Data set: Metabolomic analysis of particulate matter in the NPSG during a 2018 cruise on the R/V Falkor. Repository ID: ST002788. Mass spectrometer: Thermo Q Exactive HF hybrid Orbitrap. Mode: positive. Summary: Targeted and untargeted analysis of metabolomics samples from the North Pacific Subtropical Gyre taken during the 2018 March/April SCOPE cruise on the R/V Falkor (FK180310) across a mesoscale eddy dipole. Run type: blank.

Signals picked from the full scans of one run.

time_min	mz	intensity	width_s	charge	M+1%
15.46	173.117	3.8e4	138	-	-
15.46	244.191	3.6e4	41	-	-
15.46	209.154	3.6e4	53	-	-
15.46	112.084	3.5e4	40	-	-
15.46	143.003	3.4e4	17	-	-
15.48	341.196	3.2e4	29	-	-
15.48	290.196	3.1e4	17	-	-
15.49	318.112	7.4e4	78	-	-
15.54	64.016	4.3e4	67	-	-
15.56	242.020	5.2e4	208	-	-
15.56	230.139	5.1e4	216	-	-
15.56	187.144	3.8e4	148	-	-
15.56	105.066	3.7e4	78	-	-
15.56	135.066	3.1e4	19	-	-
15.60	63.064	1.2e5	157	-	-
15.60	127.112	3.8e4	277	-	-
15.60	136.076	3.5e4	13	-	-
15.60	102.029	3.3e4	20	-	-
15.60	73.065	3.2e4	55	-	-
15.62	218.003	5.0e4	138	-	-
15.62	151.148	4.4e4	230	-	-
15.62	376.233	4.2e4	110	-	-
15.62	93.041	3.5e4	38	-	-
15.62	228.123	3.4e4	31	-	-
15.63	285.030	4.1e4	76	-	-
15.63	179.143	4.0e4	73	-	-
15.63	329.964	3.2e4	9	-	-
15.65	157.979	1.2e5	287	-	-
15.65	140.082	4.2e4	35	-	-
15.65	143.003	3.2e4	5	-	-
15.65	243.207	3.2e4	27	-	-
15.65	245.025	3.1e4	14	-	-
15.65	196.961	3.1e4	19	-	-
15.66	160.012	1.8e5	283	-	-
15.66	174.112	4.4e4	195	-	-
15.66	84.045	3.6e4	116	-	-
15.68	314.001	1.6e5	273	-	-
15.68	314.997	1.4e5	272	-	-
15.68	183.138	3.9e4	249	-	-
15.68	246.134	3.4e4	5	-	-
15.69	231.983	1.8e5	223	-	-
15.69	241.019	1.7e5	228	-	-
15.69	103.087	4.0e4	65	-	-
15.69	202.180	3.4e4	17	-	-
15.71	176.025	8.2e4	277	-	-
15.71	137.056	4.4e4	237	-	-
15.71	397.971	3.7e4	31	-	-
15.71	243.016	3.4e4	9	-	-
15.71	220.118	3.4e4	30	-	-
15.72	240.022	1.5e5	227	-	-
15.72	271.008	8.4e4	249	-	-
15.72	163.075	5.6e4	270	-	-
15.72	151.035	4.5e4	113	-	-
15.72	498.950	3.5e4	14	-	-
15.74	496.917	3.6e4	39	-	-
15.75	233.980	5.3e4	235	-	-
15.75	253.965	3.2e4	6	-	-
15.75	165.127	3.2e4	29	-	-
15.78	83.018	9.8e4	289	-	-
15.78	120.973	3.3e4	31	-	-
15.80	109.076	5.0e4	207	-	-
15.80	131.070	4.9e4	179	-	-
15.81	129.091	6.3e4	195	-	-
15.81	332.207	3.4e4	21	-	-
15.81	71.030	3.3e4	20	-	-
15.81	229.107	3.3e4	39	-	-
15.83	232.984	5.1e4	180	-	-
15.83	98.097	3.1e4	8	-	-
15.86	279.159	4.0e4	287	-	-
15.92	273.133	3.4e4	18	-	-
15.94	228.069	5.2e4	327	-	-
15.94	308.990	4.9e4	174	-	-
15.94	114.055	3.7e4	78	-	-
15.94	180.102	3.6e4	13	-	-
15.94	320.170	3.5e4	7	-	-
15.95	115.095	3.1e4	8	-	-
15.97	140.082	4.9e4	22	-	-
15.98	396.970	6.4e4	178	-	-
15.98	112.084	3.4e4	90	-	-
16.00	103.087	3.2e4	14	-	-
16.01	105.066	3.3e4	29	-	-
16.01	247.167	3.1e4	22	-	-
16.04	150.027	4.0e4	100	-	-
16.06	117.989	3.8e4	210	-	-
16.06	112.087	3.2e4	86	-	-
16.07	498.950	3.5e4	12	-	-
16.07	239.164	3.1e4	15	-	-
16.07	202.108	3.1e4	7	-	-
16.09	179.143	3.5e4	30	-	-
16.12	183.034	3.5e4	33	-	-
16.14	234.185	4.6e4	19	-	-
16.14	96.056	3.5e4	24	-	-
16.15	149.060	5.0e4	326	-	-
16.15	136.076	3.3e4	25	-	-
16.17	142.002	1.9e5	277	-	-
16.17	95.050	1.0e5	42	-	-
16.17	364.233	4.3e4	221	-	-
16.18	141.005	1.7e5	276	-	-
16.18	209.154	3.7e4	57	-	-
16.18	290.269	3.5e4	48	-	-
16.20	136.112	3.2e4	77	-	-
16.21	140.082	4.6e4	21	-	-
16.21	180.102	3.2e4	21	-	-
16.26	144.052	5.0e4	130	-	-
16.26	73.065	3.3e4	103	-	-
16.27	177.091	3.5e4	79	-	-
16.29	98.978	6.1e4	208	-	-
16.29	167.071	5.1e4	148	-	-
16.29	297.049	3.1e4	30	-	-
16.30	216.005	1.2e5	194	-	-
16.30	414.980	4.8e4	205	-	-
16.30	165.127	3.4e4	44	-	-
16.33	289.984	3.2e4	35	-	-
16.35	136.087	3.4e4	10	-	-
16.36	113.096	3.4e4	138	-	-
16.36	72.045	3.3e4	39	-	-
16.36	290.196	3.2e4	44	-	-
16.38	143.107	4.1e4	104	-	-
16.38	163.112	3.2e4	36	-	-
16.40	128.954	3.2e4	44	-	-
16.40	108.081	3.2e4	17	-	-
16.41	188.923	3.4e4	4	-	-
16.41	135.066	3.3e4	25	-	-
16.43	95.086	2.6e5	222	-	-
16.43	269.175	3.5e4	49	-	-
16.43	302.160	3.2e4	24	-	-
16.44	140.082	4.5e4	5	-	-
16.44	498.950	3.5e4	96	-	-
16.50	159.016	1.7e5	282	-	-
16.50	114.055	3.2e4	81	-	-
16.52	100.040	3.6e4	270	-	-
16.55	122.689	3.3e4	9	-	-
16.55	123.393	3.3e4	55	-	-
16.56	242.977	5.3e4	7	-	-
16.56	126.103	3.3e4	10	-	-
16.59	322.186	5.8e4	162	-	-
16.59	85.051	3.6e4	175	-	-
16.59	228.123	3.3e4	34	-	-
16.61	217.006	5.8e4	157	-	-
16.62	103.087	3.8e4	36	-	-
16.64	142.048	4.6e4	42	-	-
16.64	145.028	3.1e4	6	-	-
16.67	197.995	4.5e4	186	-	-
16.67	115.956	4.1e4	40	-	-
16.67	199.133	3.7e4	91	-	-
16.69	118.986	4.4e4	251	-	-
16.69	172.097	3.6e4	17	-	-
16.70	183.034	3.3e4	13	-	-
16.70	258.134	3.2e4	41	-	-
16.70	93.041	3.1e4	18	-	-
16.72	99.988	3.2e4	72	-	-
16.73	116.953	4.2e4	245	-	-
16.76	116.989	1.4e5	249	-	-
16.76	245.138	3.3e4	18	-	-
16.76	153.127	3.2e4	54	-	-
16.78	352.980	5.6e4	219	-	-
16.78	501.914	4.8e4	161	-	-
16.79	140.081	3.9e4	7	-	-
16.81	156.983	9.8e4	287	-	-
16.81	309.041	4.3e4	101	-	-
16.81	143.107	3.9e4	174	-	-
16.81	397.971	3.9e4	109	-	-
16.81	243.207	3.2e4	36	-	-
16.84	132.066	3.6e4	50	-	-
16.85	151.123	3.4e4	7	-	-
16.87	177.091	3.1e4	39	-	-
16.88	71.030	3.6e4	49	-	-
16.88	163.112	3.2e4	37	-	-
16.88	273.133	3.2e4	113	-	-
16.90	98.069	3.5e4	87	-	-
16.93	95.050	1.0e5	37	-	-
16.95	178.123	3.1e4	5	-	-
16.99	117.102	3.5e4	53	-	-
17.01	190.956	1.5e5	215	-	-
17.02	172.946	3.2e4	72	-	-
17.05	222.149	3.5e4	36	-	-
17.05	83.050	3.4e4	64	-	-
17.07	165.064	6.1e4	58	-	-
17.07	192.954	4.5e4	187	-	-
17.10	122.689	3.4e4	7	-	-
17.13	95.050	8.5e4	12	-	-
17.13	172.152	3.1e4	6	-	-
17.14	123.393	3.3e4	15	-	-
17.14	152.107	3.3e4	69	-	-
17.16	114.956	2.5e5	276	-	-
17.17	175.119	6.8e4	28	-	-
17.17	180.102	3.9e4	82	-	-
17.19	143.067	4.0e4	54	-	-
17.19	199.133	3.4e4	17	-	-
17.21	496.917	4.2e4	67	-	-
17.22	173.992	1.4e5	282	-	-
17.22	284.988	6.7e4	278	-	-
17.22	98.991	3.2e4	11	-	-
17.22	185.154	3.1e4	48	-	-
17.24	167.154	4.3e4	151	-	-
17.27	171.959	6.3e4	286	-	-
17.27	71.030	6.0e4	12	-	-
17.27	85.065	3.7e4	183	-	-
17.28	245.138	3.2e4	17	-	-
17.30	95.050	9.8e4	40	-	-
